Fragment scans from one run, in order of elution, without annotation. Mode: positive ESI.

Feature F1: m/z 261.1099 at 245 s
261.1111[100],259.0054[4],238.9719[4],236.8421[3],234.9345[4],233.1330[2],226.9511[3],219.9647[4],216.1411[10],206.9123[1],139.0051[4],137.1117[3],81.0716[4]

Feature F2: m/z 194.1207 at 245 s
194.1196[100],176.0232[18],171.9590[30],171.0567[28],169.9557[35],152.9463[5],95.0493[29]

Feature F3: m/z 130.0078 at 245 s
130.0078[100],108.0084[12],97.0068[5],89.9050[7]

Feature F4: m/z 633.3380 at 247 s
615.3372[21],613.8626[23],601.3314[23],598.0376[21],590.8112[23],585.0931[26],569.2869[48],553.3055[29],539.3174[34],534.2870[23],451.2177[24],450.7639[23],413.0413[28],389.1165[23],351.0203[31],349.0398[38],345.1876[25],315.1731[49],301.1603[51],284.1458[52],283.1558[100],257.1421[24],233.1733[25],225.1358[24],207.0956[43],177.0901[74],163.0724[38],99.0392[36]

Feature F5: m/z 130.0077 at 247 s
130.0107[100],125.0024[38],119.9735[20],113.0575[41],110.0190[28],98.0149[9]

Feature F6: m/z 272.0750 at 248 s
272.0750[100],270.0774[30],254.2751[8],254.1785[13],252.0722[25],251.0862[15],247.9653[14],245.1821[10],244.9632[13],211.0618[8],210.0583[10],209.1590[12],200.0512[14],197.0785[24],196.1013[11],192.0662[18],187.0034[14],180.8980[8],169.0938[11],168.0006[11],167.0183[10],165.1292[12],131.0574[10],120.0786[19],120.0617[13],98.1074[15],91.0545[15],87.0454[14]

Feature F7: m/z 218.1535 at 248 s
218.1518[100],215.0145[12],200.0002[14],199.1172[16],199.0460[22],187.0200[8],180.0208[12],179.1979[3],178.9288[16],177.1320[14],154.9873[11],149.0975[13],145.0927[9],124.0769[12]

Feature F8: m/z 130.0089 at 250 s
130.0076[100],120.0244[11],116.9862[7],115.9411[17],113.0614[14],111.9666[18],111.0779[11],102.0134[13],89.0581[23],88.9532[14],79.0001[19]

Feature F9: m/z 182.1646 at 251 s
177.9812[7],164.1586[10],160.1676[3],159.9697[100],159.8734[7],158.9579[7],157.9730[8],141.9601[96],139.9620[6],113.9628[20],98.9815[5],97.9692[31]

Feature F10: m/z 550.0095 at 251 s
548.3948[17],538.4947[68],528.5092[24],528.0028[18],527.4825[27],526.9833[100],523.9453[32],518.4758[18],518.0027[25],511.0940[23],504.6838[18],501.7802[25],488.4671[22],471.0069[19],441.7242[17],431.9663[18],406.9460[18],389.9070[17],328.7978[18],323.2406[21],247.9277[34],241.1749[22],239.0947[20],184.9486[18],116.9597[18],115.9593[20],115.9438[20],113.0614[17]

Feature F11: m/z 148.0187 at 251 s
130.0058[9],124.0385[54],123.9644[100],107.0087[51]

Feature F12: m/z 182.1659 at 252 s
165.1633[8],165.0908[10],159.9697[78],159.8174[13],142.9600[9],141.9586[100],139.9609[15],139.9204[7],115.9838[11],113.9689[7],98.9662[7],97.9708[33],97.0625[9],96.9748[11]

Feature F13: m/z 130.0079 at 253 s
130.0074[100],112.0759[13],104.0267[18],88.9840[23],78.9992[44],74.9374[23]

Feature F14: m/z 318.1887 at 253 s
316.1031[11],314.1633[11],314.0448[13],302.2069[11],302.1718[18],301.1661[100],295.8901[13],284.9879[17],277.2091[13],265.1940[19],261.1173[7],259.0548[12],254.1840[24],243.1204[15],228.1005[11],218.1063[22],207.0825[15],186.0810[23],185.0787[62],168.0710[14],167.0730[13],127.0413[15],123.0677[13],114.0625[25],113.0592[9],109.0261[27]

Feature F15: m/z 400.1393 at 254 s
400.1379[100],398.3419[9],387.4083[11],382.3000[7],379.2634[8],378.0044[11],377.2568[13],375.8792[12],359.1724[8],357.1011[6],346.9948[12],345.2356[7],343.1766[6],335.0848[6],323.1836[6],315.1587[7],299.1567[5],251.9688[9],239.9405[11],233.9740[12],225.0425[6],214.1193[7],210.9835[8],198.0884[11],179.0656[5],176.9909[9],175.1286[8],138.9596[9]

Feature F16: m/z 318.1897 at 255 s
303.2970[8],303.1681[8],302.1699[26],301.1591[30],300.2553[8],294.1138[9],286.9883[10],280.0705[8],279.0522[8],277.1815[10],276.9022[7],271.1235[8],267.8829[15],243.1299[18],225.1117[12],223.1110[8],186.0848[19],185.0807[100],185.0561[8],167.0700[8],163.0704[8],162.9001[10],151.0701[12],139.0786[10],127.0408[21],99.0462[10],85.1028[9],83.0891[12]

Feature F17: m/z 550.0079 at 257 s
539.0075[19],538.5027[15],530.1859[15],529.5051[18],527.9787[20],527.4987[17],527.0380[16],526.9980[100],523.9686[15],512.3279[14],511.0463[21],503.1069[16],485.1537[19],450.8792[16],424.2681[15],417.9518[22],331.8635[20],318.9651[14],301.0720[17],299.1854[14],295.1580[13],257.0884[19],250.9061[27],244.9300[16],212.9815[16],166.9414[15],133.9727[21],115.9589[27]

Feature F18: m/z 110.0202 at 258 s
110.0201[100],99.0134[31],96.0078[11],90.0102[19],88.0227[14],87.0042[29]

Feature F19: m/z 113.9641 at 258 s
113.9616[100],96.9672[20]

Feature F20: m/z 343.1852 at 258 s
343.1862[100],341.2992[7],341.2725[9],325.2550[7],323.2280[10],321.0824[8],319.0665[3],303.0305[11],283.2574[4],281.2402[7],265.0515[9],258.2305[8],257.9800[10],255.2300[9],247.1707[11],227.1219[9],220.9751[4],218.9696[9],217.9550[5],211.1304[9],197.9510[6],174.9536[9],155.1108[7],153.0687[7],95.0843[7]

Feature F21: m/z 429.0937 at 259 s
429.0946[100],427.1693[3],409.0930[4],397.1813[3],387.1096[2],367.0844[7],337.2371[3],336.2081[3],332.0385[3],263.8101[3],255.0402[3],247.1291[3],244.0627[5],238.9112[3],226.0510[5],211.0587[4],196.0887[3],185.1141[3],185.0300[4],169.0090[2],168.0193[3],167.0152[15],166.0294[6],153.0011[2],149.0505[3],139.0240[6],103.0559[6],100.1105[3]

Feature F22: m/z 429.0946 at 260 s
429.0948[100],409.0920[3],387.0835[2],383.2495[1],368.0731[2],367.0768[6],352.0524[1],350.0525[1],344.1763[1],262.0746[3],245.0719[1],244.0658[8],226.0511[5],209.1145[1],190.0969[2],185.0375[1],185.0259[1],184.0400[3],182.0220[1],168.0205[3],167.0159[17],166.0321[2],156.0330[1],139.0203[3],131.0620[2],106.9905[1],105.0465[1],104.0622[2]

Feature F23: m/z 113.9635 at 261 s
113.9641[100],91.9982[21]

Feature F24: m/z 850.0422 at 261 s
847.4699[7],843.4072[9],822.4542[5],810.0155[5],808.9999[9],808.0013[100],798.1265[7],791.7022[9],751.1254[6],746.0972[6],732.3151[6],676.9890[6],675.9777[14],660.2390[5],648.0571[6],575.8406[7],566.9570[6],561.0558[5],511.2102[6],474.9430[5],471.9575[13],451.9470[6],449.8274[6],431.9537[6],267.9881[6],245.9463[8],236.9687[8],161.0368[7]

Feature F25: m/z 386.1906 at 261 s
386.1877[100],368.2174[5],352.3141[5],334.2238[4],328.1720[4],326.2715[8],324.8193[5],296.2203[5],289.1822[5],287.0551[5],261.1351[5],255.1506[5],252.0783[5],223.2197[4],223.0749[7],216.9892[4],205.1596[5],197.1111[6],189.1323[6],181.1166[5],174.9518[5],166.0863[7],159.0072[4],157.1720[70],157.0861[6],155.1423[6],155.1046[6],136.0864[5]

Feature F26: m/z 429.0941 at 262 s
429.0995[100],413.2480[4],411.2371[4],410.2902[9],410.2466[6],409.1005[9],406.2412[8],389.2933[11],387.0851[4],355.9055[8],351.2271[8],342.2394[5],334.8084[9],283.0009[8],254.9238[8],244.0642[9],229.2236[6],217.1435[8],185.0435[9],179.1070[7],168.0176[5],167.0165[38],159.9422[16],150.0478[6],149.0470[21],140.0699[9],134.9830[9],123.9660[9]

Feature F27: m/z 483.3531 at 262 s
483.3470[58],481.2096[8],474.0856[11],459.0675[13],457.7794[24],447.1839[13],446.5144[18],445.1215[22],444.1570[9],425.3243[12],425.1898[12],414.1396[16],409.1067[10],369.1850[9],346.0139[8],312.9858[12],307.1481[16],290.8896[12],280.1006[8],251.1870[10],245.1851[6],236.0682[23],233.1641[11],221.0979[14],176.1368[16],175.1343[82],135.1096[16],117.0892[100]

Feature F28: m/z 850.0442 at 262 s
850.0482[42],824.1407[5],809.9982[9],808.9974[30],808.0021[100],703.7853[7],675.9720[26],635.9903[9],583.9588[10],563.9589[9],547.4485[8],516.9352[7],515.9797[7],503.0042[6],479.9449[5],439.9931[7],391.9312[5],378.8259[5],344.8610[5],332.9905[7],320.9142[6],317.9424[7],297.8882[6],289.0359[6],284.8781[8],247.0001[6],236.9593[7],228.9061[7]

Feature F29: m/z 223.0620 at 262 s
223.0591[100],208.9289[9],208.0358[23],141.9574[16],126.9632[23],113.9650[16]

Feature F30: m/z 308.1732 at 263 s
291.2019[27],290.2812[13],289.2141[12],283.9247[31],269.2735[23],264.1247[34],254.2422[17],254.1602[23],236.1248[100],225.1263[18],223.1203[65],221.1008[24],217.9321[21],205.1053[24],182.8852[20],177.0936[41],171.0274[21],151.0387[56],141.9600[18],141.0524[19],113.0606[34],111.0791[27]

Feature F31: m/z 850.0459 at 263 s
810.0450[5],809.0114[16],807.9984[100],807.9174[8],789.9872[4],675.9795[7],592.0219[4],563.9771[7],563.5823[5],544.9901[6],544.7847[4],518.6569[5],512.7582[7],502.1540[6],497.0656[5],494.9640[8],439.1353[7],436.9062[4],431.9583[9],370.9796[5],366.8503[5],339.2074[6],315.9326[6],297.9292[5],289.9483[7],268.9370[5],246.9198[4],227.0035[7]

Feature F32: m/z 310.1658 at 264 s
303.7980[6],293.2216[23],292.1474[8],286.9886[24],280.8747[26],269.2830[29],269.0361[32],268.3027[44],268.1196[23],267.9987[16],264.1316[64],254.8603[30],249.1465[23],237.1376[23],236.1288[100],228.2292[29],225.1589[29],218.1245[23],190.9659[21],185.0913[33],169.0528[42],160.0046[27],141.9605[34],127.1497[29],125.0586[16],103.0585[26],97.0992[19],95.0511[29]

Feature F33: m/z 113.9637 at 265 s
113.9661[100],90.9498[11],86.0957[16]

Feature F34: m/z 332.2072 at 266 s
316.1831[17],313.2778[57],312.2505[38],309.0223[47],307.2112[34],295.2291[17],227.1281[62],214.1152[53],195.0984[69],163.0718[62],161.0491[16],160.9684[33],121.0165[94],113.0597[100],95.0871[79],79.0243[66]

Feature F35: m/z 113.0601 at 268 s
113.0606[100],102.0085[28],88.9548[21]

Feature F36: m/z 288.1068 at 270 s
288.1077[100],286.1437[6],286.1071[10],283.0925[3],270.2136[3],268.1041[12],250.9489[4],246.8607[3],239.1184[4],231.0772[4],223.1139[3],207.0521[4],204.9599[4],204.1362[8],188.1200[3],187.0252[6],184.0464[13],173.0606[3],171.9554[4],171.0125[3],167.0539[4],167.0150[26],156.9985[4],120.0589[3],103.0533[4],91.0527[5],87.0496[3],85.0975[7]

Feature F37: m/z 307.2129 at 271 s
305.2453[50],305.2030[34],291.1789[100],289.2832[60],289.1077[98],286.0358[56],285.0826[65],273.2210[19],261.7965[61],255.0897[46],253.1696[38],250.2482[71],239.1247[51],213.1269[59],209.1198[52],203.1847[66],177.0918[54],141.1286[57],125.0630[58],115.0794[75]

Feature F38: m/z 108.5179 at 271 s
98.5116[100],98.0180[13],97.5126[26],97.1488[13],87.0050[19]

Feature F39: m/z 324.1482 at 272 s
318.9030[26],307.2140[20],305.1562[21],293.7420[15],283.0483[24],281.9921[27],281.9601[21],279.1344[12],279.0871[100],278.0320[23],273.1234[20],267.2734[25],267.1537[24],264.8822[31],263.2024[20],263.0711[25],261.9524[27],240.1322[30],238.1209[13],224.1149[29],213.1296[34],201.0463[49],196.9448[42],185.1486[24],169.0881[21],169.0694[30],159.1121[31],99.1263[33]

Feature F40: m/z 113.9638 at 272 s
114.1216[9],114.0911[100],114.0175[9],113.9620[39],113.0640[9]

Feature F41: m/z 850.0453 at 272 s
850.0478[33],810.0487[10],809.9963[7],809.0097[30],808.0010[100],776.2771[9],740.4536[7],696.9929[9],675.9766[12],655.9622[11],627.9849[6],610.9999[6],563.9551[11],543.9491[12],541.9525[8],523.6156[10],503.9739[13],452.9482[6],406.0602[8],383.9456[10],344.0291[8],339.9410[7],311.0401[8],296.1448[8],271.1365[6],244.9247[10],184.0798[17],164.9280[6]

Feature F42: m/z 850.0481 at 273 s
850.0385[57],831.1053[9],809.0192[14],808.0016[100],803.9553[8],789.0419[8],769.0672[7],736.2874[10],679.6968[9],675.9866[31],655.9684[6],654.7972[9],626.7967[8],611.7644[7],594.1183[9],525.1731[7],471.9532[18],408.9905[7],379.0284[7],366.2021[6],358.9608[7],349.0672[12],331.1915[11],317.9493[7],291.0038[8],277.9586[8],256.9814[11],228.9078[8]

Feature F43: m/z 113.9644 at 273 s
113.9626[100],108.9558[4],85.0301[11]

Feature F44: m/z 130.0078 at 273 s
130.0050[100],126.9382[16],120.1192[13],120.0266[22],115.9580[15],110.0174[22],88.9824[12],86.0203[23],78.9971[16]

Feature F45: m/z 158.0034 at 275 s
158.0029[30],125.0259[14],116.9756[100],114.9716[24],111.9705[12],107.0065[14],106.9912[9]

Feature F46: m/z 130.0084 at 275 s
130.0083[100],120.0257[6],113.0584[5],88.9815[8]

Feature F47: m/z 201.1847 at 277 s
184.0982[17],183.1757[21],179.0091[17],178.1808[6],177.9555[32],177.0574[15],176.9718[100],176.9504[52],167.0105[20],166.1646[25],165.1603[54],160.9984[19],160.9592[29],159.0013[23],158.9614[14],130.9671[24],114.9660[19],113.9580[27],109.1034[30],99.0784[20],99.0422[22]

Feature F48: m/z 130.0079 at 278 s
130.0080[100],125.9622[7],111.9748[8],102.0111[7],88.9830[10],86.0228[13],78.9964[7]

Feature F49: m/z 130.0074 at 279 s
130.0083[100],120.0232[17],106.9908[9],88.9790[23]

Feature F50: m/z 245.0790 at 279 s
227.1721[93],199.0697[83],183.1779[74],181.1499[100],173.0316[73],167.0127[89],164.8801[70],139.1098[43],99.0794[91]

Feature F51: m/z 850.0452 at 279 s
850.0447[26],833.9044[5],808.9924[17],808.8264[8],808.0034[100],790.9922[5],766.7409[5],736.9028[4],710.1991[6],699.2310[8],677.9762[6],675.9928[5],655.9935[4],653.7219[5],632.2556[4],614.6907[5],581.3367[5],568.9537[6],471.9683[12],456.1465[5],451.9479[9],320.8774[4],317.9289[4],296.0358[5],267.9905[6],256.9705[5],248.9192[6],233.0412[4]

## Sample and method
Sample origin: Homo sapiens
Mass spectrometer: maXis
Study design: Saliva from children with severe dental caries and caries-free children was profiled by untargeted LC-MS/MS to check whether small-molecule profiles differ with oral health status. The results were compared with biosynthetic gene clusters predicted from oral metagenomes.
Extract: methanol-water (4:1)
Material: saliva
Method: C18 reverse phase, ESI positive, maXis
Dentition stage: Mixed
Clinical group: severe dental caries
Data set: Children Saliva
Tags: Saliva Childhood Caries Health
